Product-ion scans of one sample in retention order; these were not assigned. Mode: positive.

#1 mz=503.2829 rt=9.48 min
[106.057,7]
[115.122,14]
[118.084,9]
[323.810,10]
[450.232,8]
[458.276,8]
[462.927,9]
[501.272,10]
[501.330,8]
[503.282,100]

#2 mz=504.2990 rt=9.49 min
[135.099,67]
[161.044,58]
[339.170,67]
[381.287,63]
[403.317,83]
[457.280,56]
[458.280,100]
[465.066,54]
[491.680,85]
[501.375,65]

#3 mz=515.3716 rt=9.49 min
[117.090,58]
[153.105,60]
[161.018,48]
[175.135,48]
[190.902,52]
[256.273,62]
[290.814,67]
[337.181,65]
[349.197,50]
[512.501,100]

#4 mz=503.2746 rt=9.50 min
[80.949,5]
[90.977,5]
[255.001,6]
[411.289,4]
[417.212,6]
[457.273,16]
[500.377,9]
[501.325,13]
[501.376,5]
[503.281,100]

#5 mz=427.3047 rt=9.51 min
[79.052,5]
[90.976,10]
[95.081,6]
[171.068,5]
[199.080,6]
[199.096,6]
[209.123,7]
[371.218,6]
[405.291,5]
[427.301,100]

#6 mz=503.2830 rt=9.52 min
[106.064,6]
[192.954,4]
[261.246,6]
[321.181,4]
[341.192,5]
[457.288,6]
[500.313,4]
[501.144,4]
[501.380,11]
[503.282,100]

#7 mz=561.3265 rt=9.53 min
[282.281,37]
[299.311,5]
[310.311,23]
[380.182,6]
[515.327,6]
[536.881,6]
[559.327,6]
[559.379,99]
[559.512,35]
[561.324,100]

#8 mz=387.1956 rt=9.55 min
[80.946,10]
[271.127,3]
[283.155,8]
[329.135,5]
[341.194,15]
[368.386,7]
[385.146,5]
[385.255,19]
[385.297,20]
[387.195,100]

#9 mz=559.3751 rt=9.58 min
[87.043,21]
[176.044,7]
[203.067,7]
[224.069,7]
[478.320,8]
[515.306,9]
[521.181,10]
[557.374,16]
[557.431,11]
[559.383,100]

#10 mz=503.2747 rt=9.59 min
[97.100,36]
[177.159,43]
[269.958,52]
[290.828,48]
[415.242,44]
[438.195,36]
[457.276,74]
[459.428,36]
[501.303,89]
[501.360,100]

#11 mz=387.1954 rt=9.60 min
[80.946,9]
[100.957,4]
[225.039,5]
[255.180,5]
[327.979,4]
[329.155,4]
[341.182,4]
[385.252,16]
[385.282,13]
[387.200,100]

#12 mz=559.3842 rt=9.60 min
[88.047,9]
[89.049,8]
[206.871,8]
[212.135,9]
[219.219,13]
[469.316,8]
[556.377,12]
[557.388,16]
[557.418,13]
[559.377,100]

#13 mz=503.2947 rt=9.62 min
[107.069,29]
[239.115,24]
[357.190,21]
[410.146,25]
[445.240,29]
[457.284,37]
[458.280,29]
[500.351,25]
[501.323,100]
[501.387,32]

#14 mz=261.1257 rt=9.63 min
[86.060,100]
[90.978,97]
[161.098,65]
[205.141,65]

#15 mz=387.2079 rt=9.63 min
[125.062,13]
[190.893,15]
[191.007,14]
[217.105,15]
[283.151,12]
[291.060,13]
[305.177,21]
[339.241,12]
[341.196,76]
[385.253,100]

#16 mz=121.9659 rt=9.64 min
[121.966,100]
[122.095,16]

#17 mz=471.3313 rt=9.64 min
[118.970,5]
[199.090,5]
[206.764,3]
[301.121,3]
[335.185,3]
[337.809,5]
[348.190,3]
[424.335,3]
[468.549,8]
[471.330,100]

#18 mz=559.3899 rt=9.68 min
[87.043,10]
[89.061,10]
[190.906,7]
[247.974,8]
[278.191,7]
[453.516,9]
[516.322,7]
[556.367,16]
[557.385,10]
[559.387,100]

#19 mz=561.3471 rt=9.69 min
[80.947,6]
[276.289,7]
[282.280,11]
[297.167,6]
[309.327,8]
[310.310,30]
[457.270,7]
[461.010,5]
[559.379,100]
[559.520,50]

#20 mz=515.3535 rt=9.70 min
[181.083,4]
[216.918,4]
[273.134,5]
[283.267,8]
[467.379,5]
[503.925,5]
[512.432,7]
[512.499,7]
[513.503,7]
[515.355,100]

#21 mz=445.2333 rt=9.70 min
[114.027,6]
[159.007,4]
[210.108,3]
[287.127,5]
[342.192,4]
[400.236,13]
[442.437,4]
[443.324,24]
[443.444,3]
[445.239,100]

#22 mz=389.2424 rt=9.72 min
[90.980,6]
[183.057,4]
[191.108,4]
[222.115,4]
[223.168,5]
[262.086,4]
[283.155,11]
[385.347,4]
[387.199,100]
[387.333,5]

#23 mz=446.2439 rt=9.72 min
[90.973,26]
[135.116,25]
[140.043,27]
[183.063,37]
[313.328,55]
[392.867,39]
[399.228,85]
[443.301,26]
[444.344,49]
[446.245,100]

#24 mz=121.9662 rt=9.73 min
[121.026,4]
[121.087,10]
[121.965,100]
[122.059,7]
[122.096,15]

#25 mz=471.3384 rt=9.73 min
[90.976,39]
[139.082,33]
[173.104,34]
[225.068,51]
[229.132,32]
[325.097,34]
[348.225,37]
[467.092,34]
[468.445,100]
[469.386,43]

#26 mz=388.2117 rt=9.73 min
[118.029,20]
[257.089,19]
[260.033,14]
[283.153,23]
[284.062,21]
[318.958,19]
[320.189,14]
[341.191,100]
[386.182,14]
[386.240,19]

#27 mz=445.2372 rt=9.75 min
[109.100,6]
[267.067,6]
[271.156,6]
[399.146,9]
[442.446,16]
[442.722,12]
[443.007,7]
[443.293,27]
[443.336,43]
[445.239,100]

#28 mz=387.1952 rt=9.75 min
[89.058,4]
[99.041,4]
[168.086,5]
[216.930,5]
[256.270,6]
[283.123,4]
[341.191,7]
[385.257,25]
[385.295,10]
[387.200,100]

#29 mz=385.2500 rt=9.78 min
[85.099,19]
[114.062,25]
[297.146,20]
[316.962,17]
[338.258,22]
[338.340,62]
[341.195,94]
[371.201,43]
[383.277,100]

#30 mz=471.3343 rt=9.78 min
[80.947,6]
[140.971,4]
[161.129,4]
[262.972,8]
[309.121,6]
[425.325,4]
[430.967,4]
[433.989,5]
[438.314,4]
[471.330,100]

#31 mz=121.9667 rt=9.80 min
[103.954,5]
[121.965,100]

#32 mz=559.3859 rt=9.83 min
[87.044,14]
[168.080,4]
[203.114,4]
[452.986,5]
[470.313,7]
[515.310,5]
[556.380,5]
[556.450,6]
[557.375,5]
[559.379,100]

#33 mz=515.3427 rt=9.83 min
[134.091,100]
[168.036,60]
[273.115,46]
[277.080,48]
[384.167,46]
[387.250,54]
[435.246,52]
[467.367,50]
[487.370,50]
[512.499,56]

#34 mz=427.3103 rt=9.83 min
[90.975,100]
[162.046,43]
[175.001,70]
[234.127,45]
[259.054,48]
[375.333,54]
[382.331,64]
[384.980,43]
[386.973,45]
[425.504,64]

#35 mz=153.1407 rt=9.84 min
[84.060,8]
[151.119,3]
[153.139,100]

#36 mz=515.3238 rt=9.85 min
[140.069,59]
[165.092,69]
[175.958,61]
[254.993,63]
[283.265,57]
[429.005,78]
[499.425,53]
[512.497,73]
[513.371,55]
[513.519,100]

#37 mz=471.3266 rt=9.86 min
[82.945,7]
[133.085,7]
[239.164,9]
[315.046,7]
[433.444,7]
[468.285,8]
[468.551,6]
[469.320,10]
[469.358,14]
[471.328,100]

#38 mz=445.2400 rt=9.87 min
[207.208,5]
[277.143,6]
[307.245,3]
[361.238,4]
[399.250,14]
[400.230,12]
[442.435,20]
[443.296,19]
[443.340,14]
[445.240,100]

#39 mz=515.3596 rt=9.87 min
[80.948,5]
[177.013,5]
[311.174,6]
[453.052,6]
[461.948,7]
[470.344,7]
[513.333,6]
[513.386,6]
[513.443,11]
[515.352,100]

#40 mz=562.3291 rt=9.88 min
[183.061,10]
[282.289,11]
[310.308,14]
[311.315,12]
[499.977,10]
[515.325,33]
[559.380,100]
[559.509,17]
[560.384,41]
[560.518,16]

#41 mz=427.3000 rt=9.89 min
[90.976,15]
[137.058,10]
[149.132,10]
[158.919,7]
[186.885,8]
[188.978,8]
[211.244,7]
[371.164,9]
[425.280,8]
[427.303,100]

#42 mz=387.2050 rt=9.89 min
[90.976,13]
[133.094,10]
[161.130,11]
[236.126,11]
[286.215,9]
[339.361,13]
[341.167,18]
[341.198,26]
[370.331,8]
[385.261,100]

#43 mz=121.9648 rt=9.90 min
[108.067,3]
[121.965,100]

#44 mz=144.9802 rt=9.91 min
[121.965,100]
[131.961,17]
[144.981,30]

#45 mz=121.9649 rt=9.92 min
[80.938,5]
[121.965,100]

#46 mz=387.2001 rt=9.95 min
[151.070,4]
[156.979,4]
[173.093,5]
[216.923,4]
[283.145,4]
[285.212,4]
[341.190,24]
[342.192,6]
[385.257,27]
[387.196,100]

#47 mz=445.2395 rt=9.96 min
[220.117,6]
[226.118,6]
[242.837,5]
[386.307,6]
[399.235,25]
[442.294,6]
[442.442,14]
[443.338,28]
[443.455,10]
[445.244,100]

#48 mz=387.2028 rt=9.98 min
[90.976,4]
[146.046,5]
[164.915,4]
[197.083,5]
[258.956,6]
[341.199,6]
[371.200,5]
[385.256,29]
[385.292,11]
[387.199,100]

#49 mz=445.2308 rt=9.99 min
[107.966,24]
[115.886,22]
[203.130,20]
[299.155,22]
[309.136,23]
[399.236,58]
[400.240,48]
[443.248,22]
[443.325,100]
[443.450,22]

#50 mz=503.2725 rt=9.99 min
[140.072,32]
[271.048,27]
[271.974,30]
[353.107,25]
[399.237,35]
[437.198,57]
[457.279,62]
[500.377,42]
[501.347,100]
[501.438,34]

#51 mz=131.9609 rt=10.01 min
[86.098,31]
[121.930,9]
[121.968,100]
[131.959,17]

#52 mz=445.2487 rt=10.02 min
[80.953,18]
[82.945,12]
[203.176,14]
[399.239,46]
[425.263,19]
[442.348,21]
[442.413,14]
[442.449,22]
[443.326,100]
[443.441,15]

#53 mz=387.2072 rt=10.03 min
[184.975,4]
[241.070,4]
[311.128,6]
[313.002,4]
[341.198,9]
[371.219,6]
[385.206,6]
[385.252,29]
[385.289,15]
[387.202,100]

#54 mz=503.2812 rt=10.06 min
[156.063,7]
[164.117,6]
[200.978,6]
[219.131,6]
[228.174,6]
[266.722,6]
[501.006,6]
[501.305,9]
[501.341,11]
[503.283,100]

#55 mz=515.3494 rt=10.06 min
[176.025,7]
[203.182,7]
[284.250,6]
[309.072,8]
[447.011,7]
[469.314,7]
[470.341,6]
[512.501,8]
[513.349,7]
[515.356,100]

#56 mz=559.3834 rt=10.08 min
[87.045,17]
[110.033,7]
[140.046,6]
[320.888,6]
[437.198,9]
[457.281,7]
[515.314,15]
[557.369,7]
[557.491,6]
[559.383,100]

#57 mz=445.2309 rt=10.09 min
[82.936,21]
[276.094,26]
[304.993,23]
[316.311,20]
[329.245,24]
[341.200,23]
[399.227,61]
[442.362,22]
[442.435,44]
[443.300,100]

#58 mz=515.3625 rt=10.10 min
[233.221,6]
[283.261,9]
[284.276,7]
[302.293,8]
[337.109,8]
[369.226,6]
[424.889,6]
[512.452,8]
[513.375,8]
[515.356,100]

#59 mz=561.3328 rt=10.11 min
[226.948,9]
[226.977,5]
[272.176,5]
[282.276,7]
[457.268,5]
[515.316,7]
[528.784,7]
[559.382,84]
[559.513,30]
[561.327,100]

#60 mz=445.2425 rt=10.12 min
[123.114,4]
[160.083,5]
[170.049,5]
[265.196,3]
[399.250,11]
[400.251,4]
[443.296,18]
[443.337,26]
[443.444,10]
[445.239,100]

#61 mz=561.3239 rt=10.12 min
[178.195,6]
[184.892,7]
[282.282,10]
[310.306,6]
[457.271,8]
[469.298,7]
[515.323,6]
[559.383,96]
[559.522,23]
[561.325,100]

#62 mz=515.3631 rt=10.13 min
[109.100,60]
[137.099,100]
[184.884,52]
[262.981,50]
[385.195,56]
[389.064,54]
[446.952,48]
[512.284,58]
[512.496,54]
[513.514,58]

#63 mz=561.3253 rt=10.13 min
[309.319,11]
[457.279,7]
[515.325,8]
[516.319,5]
[558.492,6]
[559.139,6]
[559.331,12]
[559.381,100]
[559.512,35]
[561.328,60]

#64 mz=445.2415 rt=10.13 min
[132.098,7]
[134.092,7]
[195.096,6]
[399.204,5]
[399.238,9]
[442.450,5]
[443.265,6]
[443.327,16]
[443.452,5]
[445.241,100]

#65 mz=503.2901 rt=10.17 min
[190.165,5]
[336.222,5]
[415.226,4]
[433.394,4]
[457.280,16]
[500.402,5]
[501.327,13]
[501.364,6]
[501.395,5]
[503.283,100]

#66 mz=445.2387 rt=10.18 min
[107.971,3]
[123.055,4]
[140.065,4]
[176.065,5]
[258.144,5]
[399.241,10]
[441.714,4]
[443.248,5]
[443.306,15]
[445.243,100]

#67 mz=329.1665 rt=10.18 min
[90.972,100]
[111.080,68]
[190.917,57]
[207.208,62]
[260.097,53]
[271.106,49]
[283.147,87]
[284.151,57]
[311.314,55]
[327.271,43]

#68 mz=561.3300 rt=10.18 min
[120.969,6]
[183.059,6]
[282.280,11]
[310.126,6]
[515.316,18]
[516.321,7]
[520.982,8]
[559.377,86]
[559.508,31]
[561.328,100]

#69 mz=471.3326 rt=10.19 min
[236.062,4]
[334.981,5]
[408.243,4]
[427.264,4]
[468.390,5]
[468.557,9]
[469.160,5]
[469.230,6]
[469.392,6]
[471.334,100]

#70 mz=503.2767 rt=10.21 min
[85.103,5]
[90.977,14]
[306.872,7]
[341.191,4]
[411.270,7]
[437.199,7]
[501.307,8]
[501.331,7]
[501.385,7]
[503.281,100]

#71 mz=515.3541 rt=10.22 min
[255.065,7]
[269.036,4]
[313.115,4]
[329.191,5]
[336.977,4]
[377.112,4]
[433.014,4]
[513.242,9]
[513.354,9]
[515.356,100]

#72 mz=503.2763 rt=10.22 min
[82.944,5]
[257.091,7]
[315.802,6]
[437.196,11]
[457.278,8]
[500.770,5]
[501.183,5]
[501.338,9]
[501.376,10]
[503.282,100]

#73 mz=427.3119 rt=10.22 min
[90.976,100]
[174.013,36]
[201.084,43]
[203.021,46]
[212.242,44]
[292.115,48]
[301.212,43]
[358.993,34]
[408.961,49]
[425.343,44]

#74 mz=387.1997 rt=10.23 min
[80.951,4]
[83.085,5]
[140.042,4]
[308.761,7]
[338.302,4]
[341.196,12]
[341.744,6]
[385.249,21]
[385.306,5]
[387.200,100]

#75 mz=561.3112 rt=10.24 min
[208.209,6]
[218.079,7]
[282.263,7]
[310.309,6]
[445.224,7]
[457.277,9]
[515.322,19]
[559.312,14]
[559.380,100]
[559.520,43]

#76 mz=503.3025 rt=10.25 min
[133.982,21]
[184.893,15]
[241.099,16]
[298.019,15]
[399.235,18]
[437.233,19]
[446.981,17]
[457.277,100]
[501.336,42]
[501.378,43]

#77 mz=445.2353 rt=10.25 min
[165.003,9]
[200.971,7]
[207.136,7]
[249.141,8]
[249.194,7]
[399.241,19]
[439.221,8]
[443.296,31]
[443.345,19]
[445.241,100]

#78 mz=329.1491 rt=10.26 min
[158.972,82]
[166.100,50]
[207.119,45]
[259.194,42]
[263.010,66]
[283.150,58]
[302.188,100]
[326.997,47]
[327.250,84]
[327.373,68]

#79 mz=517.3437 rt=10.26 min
[80.023,4]
[141.091,4]
[263.003,4]
[387.353,4]
[469.306,5]
[477.013,4]
[479.329,4]
[515.355,100]
[515.460,4]
[517.342,18]

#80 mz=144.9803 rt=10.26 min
[121.965,100]
[123.965,3]
[131.961,17]
[144.982,25]

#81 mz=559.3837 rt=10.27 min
[203.135,4]
[356.244,5]
[474.050,5]
[479.950,4]
[497.931,5]
[515.316,5]
[516.322,8]
[556.365,5]
[556.485,5]
[559.380,100]

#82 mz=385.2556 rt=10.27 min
[175.027,13]
[216.924,14]
[271.129,13]
[285.129,13]
[316.923,17]
[341.186,48]
[349.116,13]
[383.273,55]
[383.330,14]
[385.258,100]

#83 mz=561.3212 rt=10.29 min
[81.032,3]
[90.968,3]
[144.981,3]
[259.046,4]
[416.258,4]
[515.318,4]
[516.322,8]
[559.382,74]
[559.514,38]
[561.320,100]

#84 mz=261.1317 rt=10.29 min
[90.974,7]
[117.070,7]
[123.114,6]
[149.060,9]
[202.114,6]
[216.955,8]
[218.113,7]
[261.130,100]

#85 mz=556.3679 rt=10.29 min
[87.044,100]
[117.052,22]
[297.108,25]
[486.276,25]
[552.904,23]
[553.364,26]
[553.486,27]
[554.425,34]
[554.600,34]
[556.375,52]

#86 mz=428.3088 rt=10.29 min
[82.944,77]
[90.979,100]
[121.022,86]
[178.088,57]
[226.941,74]
[240.097,80]
[341.259,86]
[360.000,63]
[396.362,57]
[426.126,77]

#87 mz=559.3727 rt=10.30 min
[240.031,49]
[243.292,59]
[285.136,51]
[364.884,50]
[457.281,75]
[491.463,49]
[515.323,100]
[556.365,68]
[556.419,75]
[557.365,54]

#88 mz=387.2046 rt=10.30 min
[182.168,16]
[184.892,14]
[269.005,16]
[283.137,14]
[289.106,14]
[310.310,17]
[340.949,14]
[341.203,18]
[369.400,14]
[385.253,100]

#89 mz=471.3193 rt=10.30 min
[96.089,68]
[149.102,62]
[238.901,100]
[289.179,62]
[307.813,62]
[317.277,86]
[423.324,62]
[453.301,68]
[468.424,65]
[469.177,89]

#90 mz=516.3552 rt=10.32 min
[90.980,55]
[158.082,51]
[196.131,51]
[238.152,65]
[246.000,43]
[284.257,100]
[333.851,51]
[469.311,86]
[478.823,45]
[506.149,45]

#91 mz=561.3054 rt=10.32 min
[158.962,10]
[267.174,8]
[310.310,15]
[457.289,13]
[469.323,10]
[515.323,10]
[516.338,8]
[517.325,8]
[559.380,100]
[559.518,56]

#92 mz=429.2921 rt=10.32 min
[90.977,15]
[107.961,8]
[135.002,8]
[167.064,12]
[226.951,6]
[386.980,5]
[408.017,5]
[422.018,5]
[427.071,8]
[427.302,100]

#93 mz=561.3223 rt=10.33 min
[89.061,5]
[141.089,5]
[190.903,6]
[376.230,5]
[390.973,4]
[457.284,9]
[516.320,6]
[559.377,100]
[559.524,33]
[561.325,88]

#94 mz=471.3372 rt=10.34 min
[217.045,100]
[245.046,57]
[377.132,63]
[401.012,86]
[406.308,77]
[428.971,94]
[432.998,57]
[435.011,57]
[469.203,83]
[469.417,66]

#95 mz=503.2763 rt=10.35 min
[224.990,4]
[369.210,4]
[387.005,5]
[400.241,5]
[415.003,5]
[457.274,7]
[459.010,4]
[501.329,7]
[501.380,10]
[503.279,100]

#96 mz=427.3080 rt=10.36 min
[90.975,18]
[171.135,6]
[239.144,6]
[240.155,7]
[311.295,8]
[346.760,7]
[358.956,11]
[386.947,6]
[388.971,7]
[427.304,100]

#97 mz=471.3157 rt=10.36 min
[238.951,63]
[310.837,66]
[336.982,66]
[384.969,68]
[386.965,68]
[397.252,63]
[427.257,100]
[429.989,74]
[445.385,55]
[468.327,76]

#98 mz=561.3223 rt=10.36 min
[180.991,5]
[277.141,5]
[309.334,6]
[457.273,5]
[515.314,15]
[558.983,5]
[559.380,100]
[559.515,44]
[559.645,6]
[561.323,93]

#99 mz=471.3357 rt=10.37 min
[117.090,5]
[133.084,5]
[133.974,5]
[249.190,6]
[336.986,5]
[343.218,5]
[451.315,6]
[468.823,5]
[469.371,6]
[471.329,100]

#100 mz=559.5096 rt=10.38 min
[146.105,55]
[203.129,78]
[225.064,58]
[226.954,100]
[283.262,60]
[287.029,55]
[299.147,78]
[457.269,73]
[554.332,58]
[556.400,58]

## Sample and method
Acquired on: maXis
Study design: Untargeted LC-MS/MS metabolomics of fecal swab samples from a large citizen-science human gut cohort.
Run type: blank
Project: AmericanGut3K dataset
Keywords: Fecal
MassIVE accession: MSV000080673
